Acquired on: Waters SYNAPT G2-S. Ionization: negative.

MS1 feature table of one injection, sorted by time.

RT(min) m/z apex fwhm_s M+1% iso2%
10.97 820.584 6.2e2 15 - -
10.97 720.466 5.5e2 8 - -
10.98 763.541 1.1e3 12 - -
10.98 765.467 1.1e3 22 - -
10.98 381.337 1.0e3 14 - -
10.98 892.458 7.7e2 8 - -
10.98 845.426 7.5e2 23 - -
10.98 850.446 7.0e2 10 - -
10.98 727.547 6.3e2 15 - -
10.98 759.553 4.9e2 11 - -
11.01 843.464 2.4e3 45 57 -
11.01 789.471 2.3e3 12 - -
11.01 876.474 1.4e3 26 - -
11.01 701.513 1.3e3 7 - -
11.01 852.481 1.1e3 29 - -
11.01 869.476 9.9e2 38 - -
11.01 681.402 9.3e2 11 - -
11.01 851.474 9.1e2 35 - -
11.01 805.489 8.0e2 11 - -
11.01 816.539 7.8e2 10 - -
11.01 880.609 6.9e2 13 - -
11.01 824.451 6.4e2 7 - -
11.01 871.572 5.3e2 19 - -
11.01 694.427 5.2e2 8 - -
11.03 874.467 3.0e3 23 - -
11.03 552.329 2.5e3 8 32 -
11.03 800.450 7.8e2 20 - -
11.03 871.440 7.5e2 27 - -
11.03 775.595 5.6e2 7 - -
11.03 704.376 5.3e2 7 - -
11.05 688.546 4.4e3 41 - -
11.05 582.340 3.6e3 6 31 -
11.05 832.594 1.7e3 19 - -
11.05 719.463 1.2e3 19 - -
11.05 823.556 1.0e3 9 - -
11.05 582.413 7.7e2 11 - -
11.05 799.600 5.3e2 9 - -
11.06 767.485 4.0e3 28 56 -
11.06 791.485 3.7e3 33 45 -
11.06 788.519 2.9e3 16 - -
